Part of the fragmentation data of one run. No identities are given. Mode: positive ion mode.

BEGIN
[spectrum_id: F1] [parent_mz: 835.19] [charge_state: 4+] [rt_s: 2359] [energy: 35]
379.74 = 14
590.37 = 10
596.60 = 20
605.51 = 18
653.12 = 17
657.95 = 10
661.79 = 16
710.80 = 11
714.71 = 15
758.71 = 63
759.69 = 21
765.32 = 74
780.19 = 45
797.23 = 18
803.19 = 56
816.81 = 29
817.65 = 41
820.09 = 22
822.09 = 100
845.57 = 10
855.01 = 24
881.83 = 15
932.74 = 27
947.26 = 10
951.14 = 16
990.92 = 9
999.98 = 14
1008.78 = 66
1009.56 = 17
1045.72 = 17
1065.44 = 23
1203.89 = 16
1247.37 = 13
1282.01 = 14
1290.84 = 24
1291.56 = 11
END

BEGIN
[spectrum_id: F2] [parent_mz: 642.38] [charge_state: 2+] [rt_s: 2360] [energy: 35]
256.22 = 20
343.23 = 43
357.45 = 20
437.94 = 19
456.46 = 56
480.40 = 20
496.26 = 26
502.47 = 35
510.99 = 19
525.99 = 20
529.25 = 25
538.52 = 24
555.37 = 43
556.53 = 27
583.23 = 52
592.81 = 20
597.34 = 26
619.98 = 85
621.27 = 26
623.38 = 68
624.49 = 100
625.51 = 44
626.51 = 37
627.32 = 26
632.81 = 82
647.96 = 27
683.82 = 20
709.45 = 27
727.37 = 48
728.60 = 34
771.48 = 28
826.67 = 40
854.96 = 19
939.49 = 39
1070.84 = 28
1109.87 = 19
END

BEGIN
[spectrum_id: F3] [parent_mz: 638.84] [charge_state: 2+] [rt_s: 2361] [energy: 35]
247.24 = 4
283.15 = 20
311.08 = 6
397.33 = 6
412.22 = 6
475.04 = 14
483.94 = 13
507.06 = 7
510.47 = 8
516.03 = 7
534.39 = 4
547.42 = 5
551.63 = 12
556.57 = 54
565.59 = 100
574.65 = 7
608.24 = 6
617.18 = 10
620.45 = 6
621.48 = 27
623.53 = 9
629.07 = 7
630.12 = 62
676.37 = 6
752.56 = 22
753.61 = 5
819.64 = 5
865.65 = 22
866.65 = 6
902.59 = 7
966.73 = 93
967.76 = 23
1012.68 = 4
1030.69 = 29
1031.76 = 8
1129.82 = 9
END

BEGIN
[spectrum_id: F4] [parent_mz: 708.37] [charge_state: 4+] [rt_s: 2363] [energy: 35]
479.61 = 16
512.64 = 21
520.34 = 28
521.31 = 19
535.39 = 14
553.28 = 12
580.42 = 24
586.09 = 12
592.60 = 12
594.98 = 56
595.65 = 16
628.45 = 11
641.36 = 20
648.47 = 15
650.75 = 27
662.42 = 20
668.00 = 20
677.56 = 20
686.10 = 36
687.57 = 19
690.38 = 100
691.32 = 30
698.97 = 33
699.89 = 55
759.72 = 22
777.16 = 13
840.43 = 11
842.92 = 16
845.29 = 20
889.75 = 15
908.67 = 14
932.70 = 25
933.65 = 28
952.88 = 12
1046.98 = 19
1552.96 = 12
END

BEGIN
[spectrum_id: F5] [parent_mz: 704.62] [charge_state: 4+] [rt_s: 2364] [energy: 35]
449.35 = 23
499.95 = 9
503.81 = 9
517.41 = 10
526.49 = 42
535.47 = 27
568.54 = 16
575.79 = 12
576.63 = 9
584.78 = 39
585.60 = 10
618.94 = 9
632.39 = 10
640.48 = 9
641.58 = 45
668.03 = 20
676.99 = 44
683.06 = 26
732.64 = 100
759.17 = 11
768.21 = 96
798.53 = 10
824.54 = 77
825.27 = 19
832.87 = 12
841.07 = 9
857.64 = 35
874.05 = 65
874.77 = 22
890.66 = 47
897.68 = 13
909.67 = 22
910.40 = 9
953.27 = 12
960.35 = 49
962.31 = 14
END

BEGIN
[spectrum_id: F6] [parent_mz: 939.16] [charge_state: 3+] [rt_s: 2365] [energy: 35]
526.60 = 29
535.54 = 36
585.01 = 53
618.91 = 22
641.46 = 22
668.95 = 20
669.63 = 45
676.94 = 21
765.46 = 53
893.56 = 35
894.51 = 20
897.64 = 29
1006.73 = 37
1069.67 = 46
1074.14 = 33
1074.88 = 43
1090.72 = 35
1091.49 = 29
1125.21 = 20
1126.00 = 22
1135.68 = 34
1168.78 = 72
1169.79 = 33
1171.02 = 35
1236.86 = 100
1237.96 = 69
1281.83 = 50
1282.82 = 23
1286.03 = 35
1336.02 = 39
1352.87 = 49
1353.91 = 23
1364.81 = 39
1451.91 = 71
1452.99 = 46
1463.92 = 33
END

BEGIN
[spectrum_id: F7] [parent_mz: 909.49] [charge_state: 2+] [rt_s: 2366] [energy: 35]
571.39 = 31
636.37 = 28
674.17 = 21
684.51 = 36
732.63 = 21
760.63 = 21
761.57 = 22
765.50 = 35
768.22 = 97
778.38 = 31
779.45 = 21
783.67 = 28
824.70 = 51
825.79 = 23
845.61 = 23
890.45 = 33
891.06 = 49
891.86 = 33
893.68 = 38
1006.73 = 43
1011.90 = 34
1037.70 = 76
1038.72 = 100
1069.87 = 40
1126.36 = 23
1135.80 = 34
1182.78 = 27
1190.79 = 45
1217.37 = 34
1225.58 = 25
1236.79 = 71
1325.87 = 22
1347.88 = 25
1364.88 = 44
1463.99 = 23
1572.81 = 21
END

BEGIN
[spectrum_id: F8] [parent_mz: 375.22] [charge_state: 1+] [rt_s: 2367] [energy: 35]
129.10 = 100
148.01 = 11
183.19 = 33
210.34 = 7
211.16 = 14
228.17 = 58
247.11 = 75
339.20 = 6
340.33 = 3
356.32 = 3
357.31 = 21
358.30 = 37
END

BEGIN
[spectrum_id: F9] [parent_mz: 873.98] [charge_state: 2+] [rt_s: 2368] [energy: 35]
636.39 = 42
648.42 = 14
673.89 = 14
674.58 = 23
723.62 = 20
732.66 = 61
741.46 = 18
742.69 = 13
747.45 = 18
759.20 = 30
761.39 = 11
765.55 = 61
768.15 = 91
808.59 = 14
824.74 = 17
836.66 = 15
852.31 = 12
854.30 = 11
855.22 = 27
856.09 = 14
856.79 = 29
860.64 = 12
893.58 = 38
1006.68 = 62
1020.61 = 14
1111.81 = 22
1135.67 = 36
1218.74 = 17
1236.76 = 100
1237.88 = 22
1346.71 = 17
1347.78 = 33
1364.84 = 44
1501.77 = 34
1502.93 = 12
1600.91 = 24
END

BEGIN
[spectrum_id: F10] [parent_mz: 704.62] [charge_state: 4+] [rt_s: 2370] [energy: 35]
449.25 = 8
499.98 = 7
503.77 = 7
512.53 = 6
526.30 = 16
526.97 = 8
535.24 = 24
568.34 = 8
575.90 = 15
576.51 = 7
583.18 = 9
585.16 = 37
618.85 = 10
632.63 = 11
640.56 = 13
641.66 = 44
667.95 = 17
673.67 = 8
677.04 = 42
682.92 = 7
732.69 = 80
768.19 = 100
824.57 = 69
825.20 = 17
832.03 = 6
832.88 = 7
841.07 = 8
857.69 = 24
874.32 = 57
890.67 = 38
896.96 = 6
897.61 = 9
909.80 = 22
960.07 = 23
960.71 = 9
962.03 = 6
END

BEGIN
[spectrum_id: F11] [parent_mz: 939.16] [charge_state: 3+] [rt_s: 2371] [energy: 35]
526.53 = 28
535.54 = 26
584.90 = 38
636.34 = 19
641.46 = 20
669.40 = 63
676.97 = 29
765.47 = 41
798.61 = 19
893.67 = 45
897.57 = 26
1006.65 = 38
1069.72 = 44
1074.45 = 57
1090.70 = 31
1091.46 = 40
1125.55 = 39
1135.74 = 35
1168.72 = 69
1169.81 = 29
1171.05 = 45
1218.71 = 22
1236.69 = 100
1237.36 = 21
1237.97 = 54
1281.85 = 47
1282.84 = 25
1286.04 = 28
1335.61 = 32
1347.84 = 28
1352.89 = 46
1353.89 = 28
1364.82 = 32
1452.00 = 64
1452.93 = 39
1463.90 = 33
END

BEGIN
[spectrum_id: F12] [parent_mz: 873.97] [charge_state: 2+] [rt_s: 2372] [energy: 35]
636.37 = 40
648.40 = 19
674.31 = 47
682.99 = 12
712.18 = 14
723.50 = 24
732.60 = 59
741.48 = 19
742.69 = 13
747.44 = 22
759.29 = 21
761.52 = 13
765.42 = 71
768.13 = 93
792.07 = 13
824.43 = 14
836.58 = 17
854.71 = 32
855.65 = 25
856.66 = 41
860.56 = 16
893.54 = 31
1006.72 = 57
1090.52 = 13
1111.75 = 19
1135.69 = 51
1218.67 = 17
1236.68 = 100
1237.88 = 21
1346.68 = 16
1347.76 = 35
1364.82 = 58
1402.80 = 15
1501.89 = 31
1534.94 = 16
1600.93 = 30
END

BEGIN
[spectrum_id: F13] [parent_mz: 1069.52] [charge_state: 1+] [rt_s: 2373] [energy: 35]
343.28 = 2
466.43 = 2
597.50 = 2
669.50 = 42
780.51 = 4
798.40 = 8
866.69 = 2
936.77 = 2
940.47 = 5
954.63 = 5
964.47 = 3
970.69 = 3
980.73 = 7
997.75 = 21
998.78 = 17
1007.82 = 2
1008.75 = 2
1023.68 = 5
1025.56 = 61
1034.71 = 5
1039.63 = 3
1041.60 = 100
1050.93 = 15
1051.72 = 47
1052.67 = 16
END

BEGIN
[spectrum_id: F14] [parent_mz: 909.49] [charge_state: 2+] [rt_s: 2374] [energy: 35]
491.30 = 3
560.30 = 5
561.31 = 3
571.34 = 4
629.27 = 4
647.30 = 7
648.37 = 3
665.43 = 4
666.42 = 3
673.27 = 6
674.32 = 4
699.53 = 7
700.52 = 4
742.43 = 13
743.46 = 9
760.47 = 31
761.49 = 21
762.54 = 4
776.74 = 3
778.46 = 15
779.48 = 9
827.58 = 3
828.58 = 3
890.49 = 3
891.30 = 4
1036.98 = 3
1037.70 = 72
1038.73 = 100
1039.76 = 24
1150.83 = 5
1151.77 = 8
1237.83 = 4
1238.78 = 6
1324.80 = 7
1325.84 = 13
1326.86 = 5
END

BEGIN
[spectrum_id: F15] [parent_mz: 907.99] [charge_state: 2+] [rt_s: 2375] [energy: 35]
424.37 = 2
491.23 = 3
560.27 = 5
571.37 = 4
629.27 = 4
647.28 = 6
665.30 = 4
673.29 = 4
699.36 = 6
742.37 = 12
743.39 = 3
760.41 = 29
761.45 = 4
776.22 = 2
778.44 = 13
779.49 = 3
827.46 = 3
890.41 = 3
1020.70 = 2
1037.64 = 100
1038.80 = 30
1098.68 = 3
1150.77 = 8
1151.78 = 3
1237.74 = 5
1238.66 = 2
1324.81 = 12
1325.82 = 4
1437.79 = 2
END

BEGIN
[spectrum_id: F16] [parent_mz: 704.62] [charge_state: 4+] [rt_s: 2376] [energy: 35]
391.51 = 22
395.54 = 20
407.07 = 22
488.00 = 17
505.36 = 16
512.55 = 50
514.42 = 33
526.98 = 58
541.45 = 16
576.15 = 79
584.56 = 15
590.58 = 15
594.94 = 30
626.90 = 19
646.65 = 36
651.21 = 15
663.37 = 17
665.64 = 15
668.72 = 49
670.64 = 31
682.38 = 35
686.64 = 58
687.62 = 100
688.83 = 30
691.56 = 32
696.23 = 49
744.13 = 19
812.64 = 23
825.21 = 30
832.46 = 15
833.43 = 37
868.53 = 29
873.62 = 16
882.31 = 27
996.71 = 46
1150.74 = 21
END

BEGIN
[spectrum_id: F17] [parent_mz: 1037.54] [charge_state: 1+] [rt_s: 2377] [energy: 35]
339.25 = 10
424.37 = 8
467.28 = 10
536.34 = 9
553.28 = 11
554.31 = 9
569.45 = 7
571.36 = 30
597.41 = 7
614.37 = 18
642.53 = 10
647.39 = 7
664.40 = 20
682.46 = 10
683.43 = 8
699.49 = 44
710.59 = 8
711.50 = 29
716.30 = 14
728.51 = 29
793.50 = 7
809.66 = 18
810.56 = 46
827.57 = 10
846.66 = 8
856.60 = 10
863.55 = 10
873.58 = 18
874.52 = 30
891.57 = 54
909.56 = 25
940.69 = 10
950.59 = 10
1002.66 = 13
1019.63 = 70
1020.63 = 100
END

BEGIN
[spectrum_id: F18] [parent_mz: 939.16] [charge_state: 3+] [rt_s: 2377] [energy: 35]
491.21 = 17
504.33 = 10
535.30 = 17
598.77 = 20
669.44 = 13
765.63 = 27
791.03 = 12
806.72 = 18
893.54 = 24
901.78 = 11
904.84 = 13
907.83 = 9
908.69 = 15
911.71 = 9
914.86 = 9
915.47 = 10
916.98 = 100
917.76 = 13
923.65 = 34
924.62 = 15
1006.77 = 10
1065.58 = 10
1090.84 = 12
1125.26 = 11
1135.43 = 15
1168.86 = 18
1171.46 = 14
1222.50 = 9
1237.23 = 11
1258.18 = 10
1281.76 = 10
1328.46 = 10
1352.80 = 13
1451.82 = 14
1463.87 = 14
1985.48 = 11
END

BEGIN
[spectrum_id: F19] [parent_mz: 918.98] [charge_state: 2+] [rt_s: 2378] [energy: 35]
378.13 = 6
560.31 = 6
629.30 = 5
674.23 = 8
699.39 = 6
721.43 = 6
730.55 = 12
772.59 = 9
787.31 = 26
800.53 = 14
846.59 = 6
897.50 = 20
900.95 = 6
901.80 = 13
931.68 = 10
1037.76 = 20
1038.75 = 8
1041.67 = 6
1042.63 = 13
1059.66 = 100
1060.73 = 44
1138.77 = 7
1172.82 = 13
1173.76 = 7
1259.77 = 18
1260.80 = 10
1266.80 = 7
1329.82 = 7
1346.85 = 52
1347.89 = 28
1413.88 = 10
1459.97 = 12
1460.91 = 7
1527.90 = 11
1528.92 = 7
1690.96 = 6
END

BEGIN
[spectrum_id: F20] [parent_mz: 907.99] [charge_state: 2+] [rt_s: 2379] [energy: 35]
491.18 = 2
560.23 = 6
571.38 = 3
629.28 = 4
647.32 = 6
665.36 = 5
673.29 = 6
699.44 = 8
742.42 = 13
743.44 = 3
760.39 = 27
761.48 = 4
778.44 = 13
779.44 = 2
827.55 = 3
890.34 = 4
1020.69 = 2
1037.68 = 100
1038.72 = 30
1098.57 = 3
1150.75 = 8
1151.82 = 2
1226.71 = 2
1237.78 = 5
1238.76 = 2
1324.76 = 12
1325.87 = 5
END

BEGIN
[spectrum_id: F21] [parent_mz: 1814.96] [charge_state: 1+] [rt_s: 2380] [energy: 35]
699.53 = 7
728.57 = 3
809.60 = 2
810.50 = 6
827.54 = 2
874.56 = 4
891.49 = 7
909.56 = 3
1019.80 = 10
1020.73 = 15
1037.68 = 100
1038.68 = 5
1150.73 = 6
1237.72 = 7
1324.76 = 16
1437.83 = 6
1551.01 = 7
1650.86 = 3
1668.92 = 3
1771.04 = 12
1779.04 = 6
1780.01 = 5
1797.11 = 14
1798.08 = 14
END

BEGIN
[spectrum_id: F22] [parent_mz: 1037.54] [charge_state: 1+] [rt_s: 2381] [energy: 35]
339.19 = 9
424.19 = 10
467.34 = 9
536.38 = 10
553.44 = 6
554.43 = 7
569.27 = 7
571.57 = 26
614.36 = 18
642.49 = 9
647.33 = 8
663.93 = 7
664.55 = 17
682.47 = 9
683.42 = 7
699.47 = 41
710.52 = 6
711.46 = 24
716.46 = 11
728.44 = 26
793.50 = 7
809.68 = 18
810.52 = 43
827.54 = 10
856.50 = 11
857.53 = 6
863.51 = 8
873.53 = 16
874.56 = 27
891.55 = 50
909.66 = 22
940.77 = 7
950.67 = 10
1002.68 = 11
1019.65 = 60
1020.66 = 100
END

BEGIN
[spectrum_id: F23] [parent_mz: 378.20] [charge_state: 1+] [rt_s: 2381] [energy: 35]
237.27 = 9
265.06 = 100
333.15 = 15
END

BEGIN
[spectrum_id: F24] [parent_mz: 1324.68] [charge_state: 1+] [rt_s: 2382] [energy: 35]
536.22 = 2
571.41 = 9
614.47 = 4
642.54 = 4
649.44 = 3
664.36 = 5
682.47 = 2
699.46 = 16
711.44 = 3
728.50 = 6
809.64 = 4
810.55 = 11
827.61 = 4
865.44 = 2
873.58 = 2
874.47 = 4
883.55 = 3
891.47 = 11
909.51 = 3
940.66 = 2
980.71 = 2
997.63 = 2
1002.63 = 3
1019.84 = 10
1020.71 = 18
1037.71 = 100
1142.54 = 3
1143.57 = 4
1150.73 = 12
1160.58 = 6
1178.67 = 5
1289.84 = 3
1306.81 = 21
1307.80 = 27
END

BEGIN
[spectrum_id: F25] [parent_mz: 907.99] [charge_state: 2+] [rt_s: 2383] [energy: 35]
491.22 = 2
560.12 = 5
571.37 = 4
629.36 = 4
647.33 = 7
665.36 = 4
673.40 = 6
699.47 = 8
742.40 = 12
743.40 = 3
759.82 = 3
760.46 = 24
761.42 = 5
778.40 = 12
827.61 = 3
890.44 = 3
1037.73 = 100
1038.83 = 27
1098.67 = 3
1150.77 = 7
1151.78 = 2
1226.72 = 3
1237.69 = 6
1324.85 = 13
1325.84 = 5
END

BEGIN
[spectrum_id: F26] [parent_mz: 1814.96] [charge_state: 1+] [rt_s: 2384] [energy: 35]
664.49 = 2
699.46 = 9
711.48 = 2
728.52 = 4
809.76 = 2
810.56 = 7
827.52 = 3
874.56 = 3
891.52 = 7
909.64 = 3
1019.74 = 9
1020.65 = 16
1037.65 = 100
1038.73 = 5
1150.75 = 6
1237.85 = 8
1307.85 = 2
1324.78 = 16
1437.84 = 6
1550.93 = 9
1651.02 = 2
1668.87 = 3
1771.00 = 14
1779.05 = 7
1780.07 = 5
1797.03 = 15
1798.04 = 17
END

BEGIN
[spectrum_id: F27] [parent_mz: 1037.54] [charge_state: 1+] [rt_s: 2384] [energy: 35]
339.35 = 10
407.29 = 7
424.32 = 10
467.34 = 8
536.47 = 8
553.36 = 9
554.35 = 9
569.20 = 8
571.38 = 30
614.04 = 7
614.67 = 12
642.36 = 11
664.40 = 19
682.42 = 9
683.46 = 7
699.50 = 43
711.43 = 29
716.26 = 14
727.91 = 9
728.55 = 20
793.53 = 6
809.58 = 15
810.56 = 48
827.56 = 10
846.52 = 7
856.57 = 9
863.52 = 8
873.57 = 15
874.52 = 30
891.55 = 53
909.56 = 25
940.50 = 9
950.55 = 11
1002.74 = 10
1019.62 = 59
1020.66 = 100
END

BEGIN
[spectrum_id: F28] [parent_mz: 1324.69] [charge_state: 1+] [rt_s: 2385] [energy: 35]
554.50 = 2
571.36 = 8
614.54 = 3
642.54 = 4
649.47 = 3
664.46 = 4
682.44 = 2
699.46 = 17
711.45 = 4
728.51 = 6
793.54 = 2
809.66 = 4
810.54 = 10
827.53 = 4
873.65 = 3
874.60 = 4
883.59 = 3
891.54 = 11
909.47 = 4
961.51 = 2
997.46 = 2
1002.71 = 3
1019.84 = 9
1020.68 = 18
1037.65 = 100
1133.79 = 3
1142.60 = 2
1143.61 = 3
1150.70 = 11
1160.68 = 6
1161.73 = 2
1178.74 = 7
1289.82 = 3
1294.81 = 2
1306.77 = 23
1307.84 = 28
END

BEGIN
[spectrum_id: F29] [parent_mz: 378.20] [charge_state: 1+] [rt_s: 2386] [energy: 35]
237.12 = 9
265.04 = 100
333.15 = 15
END

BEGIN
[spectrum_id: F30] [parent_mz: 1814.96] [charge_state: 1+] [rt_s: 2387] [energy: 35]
571.46 = 2
664.35 = 2
699.37 = 9
711.46 = 3
728.59 = 3
810.50 = 5
827.58 = 2
874.51 = 3
891.50 = 8
909.47 = 4
1019.73 = 10
1020.65 = 16
1037.64 = 100
1038.75 = 4
1150.84 = 7
1237.73 = 8
1307.87 = 2
1324.79 = 17
1437.89 = 8
1550.86 = 8
1650.73 = 4
1668.85 = 3
1771.01 = 11
1779.07 = 6
1780.05 = 4
1797.07 = 13
1798.07 = 18
1799.02 = 2
END

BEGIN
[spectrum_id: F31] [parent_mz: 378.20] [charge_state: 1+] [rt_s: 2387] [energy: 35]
237.18 = 10
265.03 = 100
333.11 = 14
END

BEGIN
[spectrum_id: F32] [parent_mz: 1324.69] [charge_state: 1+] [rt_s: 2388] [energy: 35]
553.45 = 2
554.41 = 2
571.37 = 8
614.49 = 4
642.56 = 3
649.62 = 2
664.39 = 4
682.41 = 3
699.43 = 16
711.57 = 4
728.55 = 5
809.56 = 4
810.53 = 10
827.55 = 3
873.62 = 3
874.63 = 4
883.55 = 3
891.58 = 10
909.47 = 5
997.50 = 3
1002.66 = 2
1019.59 = 7
1020.59 = 20
1037.61 = 100
1133.87 = 2
1142.66 = 3
1143.73 = 3
1150.78 = 11
1160.69 = 6
1178.73 = 7
1288.86 = 2
1289.80 = 3
1294.95 = 2
1306.21 = 3
1306.82 = 19
1307.74 = 26
END

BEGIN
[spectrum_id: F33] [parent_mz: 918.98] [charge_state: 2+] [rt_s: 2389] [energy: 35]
378.08 = 9
560.35 = 6
647.31 = 7
673.91 = 7
721.50 = 8
730.60 = 12
772.57 = 11
787.31 = 26
800.53 = 15
888.46 = 5
895.49 = 5
897.44 = 20
901.73 = 16
931.60 = 9
1037.66 = 20
1038.73 = 8
1041.73 = 7
1042.72 = 10
1059.72 = 100
1060.73 = 47
1138.78 = 7
1172.76 = 13
1173.82 = 7
1259.88 = 18
1260.90 = 10
1266.79 = 6
1329.81 = 8
1346.88 = 51
1347.88 = 27
1414.02 = 6
1459.90 = 11
1460.95 = 8
1527.89 = 8
1528.92 = 7
1690.88 = 5
1691.97 = 7
END

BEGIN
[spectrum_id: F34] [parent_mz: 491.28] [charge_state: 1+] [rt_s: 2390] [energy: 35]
215.11 = 3
265.22 = 8
277.12 = 4
333.15 = 3
360.15 = 11
378.14 = 100
445.35 = 3
446.29 = 5
463.22 = 51
472.70 = 3
473.33 = 23
481.84 = 2
END

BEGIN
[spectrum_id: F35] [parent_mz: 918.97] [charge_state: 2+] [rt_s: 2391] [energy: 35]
378.23 = 9
560.27 = 7
629.34 = 6
647.54 = 6
673.89 = 6
699.51 = 5
721.54 = 9
730.79 = 15
772.60 = 9
787.26 = 22
800.55 = 14
846.39 = 6
897.30 = 22
901.32 = 11
902.12 = 7
931.60 = 8
1037.70 = 20
1041.82 = 7
1042.75 = 11
1059.71 = 100
1060.77 = 42
1138.81 = 8
1172.77 = 12
1173.75 = 6
1259.89 = 19
1260.90 = 9
1266.80 = 6
1329.92 = 7
1346.88 = 46
1347.89 = 26
1413.89 = 8
1459.93 = 13
1460.93 = 9
1527.90 = 10
1528.96 = 7
1691.15 = 6
END

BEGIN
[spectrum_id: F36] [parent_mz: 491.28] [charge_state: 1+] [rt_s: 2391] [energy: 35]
215.22 = 3
265.11 = 9
277.30 = 3
333.26 = 4
343.28 = 2
360.24 = 11
378.18 = 100
445.50 = 3
446.39 = 5
463.24 = 54
472.59 = 3
473.21 = 27
481.81 = 2
END

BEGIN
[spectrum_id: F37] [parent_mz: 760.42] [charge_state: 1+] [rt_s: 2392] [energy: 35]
314.28 = 3
378.19 = 3
383.26 = 2
384.27 = 9
411.95 = 2
429.11 = 20
446.45 = 5
447.16 = 24
477.25 = 3
491.38 = 2
516.22 = 4
534.16 = 8
542.33 = 4
543.21 = 3
560.17 = 61
578.31 = 3
604.41 = 3
611.31 = 8
612.38 = 2
628.67 = 4
629.36 = 24
647.32 = 27
655.52 = 2
673.31 = 71
714.52 = 5
715.53 = 5
724.55 = 9
725.50 = 8
732.48 = 13
742.35 = 100
743.49 = 8
END

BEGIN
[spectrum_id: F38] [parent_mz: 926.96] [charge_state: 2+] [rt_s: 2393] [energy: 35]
629.41 = 3
664.59 = 7
724.01 = 5
724.82 = 3
750.90 = 6
759.37 = 4
764.26 = 4
772.92 = 23
773.79 = 7
781.78 = 14
818.37 = 4
832.38 = 6
839.54 = 4
840.37 = 22
841.35 = 18
845.43 = 6
848.35 = 6
854.38 = 42
855.30 = 10
863.12 = 100
863.74 = 62
887.47 = 4
896.05 = 9
896.83 = 14
903.06 = 3
903.76 = 6
905.14 = 22
905.75 = 18
909.13 = 11
909.87 = 21
912.39 = 17
918.08 = 9
918.77 = 7
1075.65 = 8
1076.68 = 4
1240.90 = 3
END

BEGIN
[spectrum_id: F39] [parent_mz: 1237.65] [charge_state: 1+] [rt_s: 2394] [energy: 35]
571.37 = 6
578.36 = 2
614.42 = 3
642.52 = 2
649.45 = 4
664.43 = 3
699.48 = 10
711.42 = 3
728.36 = 5
761.42 = 2
796.47 = 2
809.66 = 3
810.54 = 8
827.56 = 2
873.73 = 3
874.59 = 3
891.55 = 10
909.57 = 4
991.66 = 3
1002.65 = 2
1019.67 = 6
1020.65 = 17
1037.66 = 100
1056.65 = 3
1073.54 = 8
1090.77 = 5
1091.68 = 5
1218.84 = 2
1219.81 = 9
1220.76 = 15
END

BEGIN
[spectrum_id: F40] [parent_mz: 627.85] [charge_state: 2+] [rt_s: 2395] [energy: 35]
247.22 = 22
283.25 = 13
311.15 = 10
375.36 = 60
412.06 = 9
439.40 = 9
454.45 = 5
463.85 = 37
488.37 = 29
503.50 = 5
507.36 = 10
525.23 = 9
545.52 = 13
554.55 = 9
589.95 = 5
595.12 = 5
601.42 = 15
606.28 = 9
609.68 = 15
610.58 = 8
618.95 = 37
636.57 = 8
654.07 = 7
730.48 = 45
749.36 = 16
767.43 = 38
843.67 = 14
862.57 = 33
880.56 = 82
944.76 = 55
990.88 = 5
1008.00 = 14
1008.66 = 75
1089.81 = 7
1107.81 = 100
1108.77 = 5
END

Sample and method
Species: Homo sapiens
Mass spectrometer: Thermo LTQ XL
Study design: In-gel proteomic characterization of pooled exercise-induced sweat to deepen coverage of the sweat protein content. Pooled sweat was separated on two SDS-PAGE gels with different loading (peptide-based vs protein-based), and gel slices were analysed.
Preparation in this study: Sweat pooled, frozen, lyophilized; SDS-PAGE in 2 gels (175 ug peptides or 2 ug protein), slices excised, in-gel digested, reversed-phase nanoLC-MS/MS (Easy-Spray PepMap) on LTQ XL.
Treatment: exercise on treadmill
Fraction: gel slice J
Method: gel loaded with 2ug_Protein
Material: sweat
Dataset: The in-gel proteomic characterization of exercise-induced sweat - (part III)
